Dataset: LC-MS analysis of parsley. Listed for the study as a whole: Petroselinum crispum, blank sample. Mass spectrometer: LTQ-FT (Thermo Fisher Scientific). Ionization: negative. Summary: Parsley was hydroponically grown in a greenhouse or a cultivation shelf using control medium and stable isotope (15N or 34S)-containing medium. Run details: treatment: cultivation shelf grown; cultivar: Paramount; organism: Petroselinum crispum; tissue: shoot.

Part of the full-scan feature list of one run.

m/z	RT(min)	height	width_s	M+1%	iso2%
1069.247	49.94	3.5e4	20	57	-
1131.358	49.94	3.4e4	10	53	-
421.208	49.94	3.2e4	14	-	-
1009.320	49.94	2.2e4	8	-	-
935.284	49.98	1.1e5	16	40	-
753.391	49.98	7.9e4	18	38	10
575.141	49.98	6.5e4	25	32	-
1125.275	49.98	4.4e4	12	69	-
737.270	49.98	3.9e4	18	26	-
939.316	50.01	9.2e4	10	44	-
580.095	50.01	4.0e4	23	-	-
899.190	50.01	3.1e4	16	37	-
911.284	50.01	2.9e4	12	-	-
541.193	50.01	2.7e4	18	-	-
1197.260	50.04	1.1e5	25	54	23
975.317	50.04	4.3e4	16	52	-
1169.256	50.04	4.2e4	25	41	-
626.120	50.04	3.6e4	22	-	-
999.280	50.04	3.3e4	16	-	-
843.178	50.04	2.5e4	16	-	-
311.056	50.04	2.2e4	19	-	-
842.174	50.07	6.0e4	19	74	-
270.049	50.07	5.0e4	21	-	-
885.174	50.07	3.5e4	19	66	-
1081.247	50.07	2.7e4	23	61	-
953.331	50.07	2.5e4	12	-	-
963.316	50.11	1.0e5	14	51	-
1294.262	50.11	7.4e4	10	136	-
651.120	50.11	6.2e4	23	39	-
1036.169	50.11	4.5e4	14	-	-
614.197	50.11	3.9e4	10	-	-
690.971	50.11	3.5e4	19	-	-
1093.249	50.11	3.3e4	21	77	-
552.780	50.11	3.0e4	23	-	-
445.208	50.11	2.5e4	15	-	-
789.678	50.11	2.4e4	19	-	-
1283.261	50.14	9.2e4	19	57	29
481.229	50.14	5.7e4	19	-	-
739.188	50.14	4.6e4	17	33	-
699.178	50.14	3.7e4	23	-	-
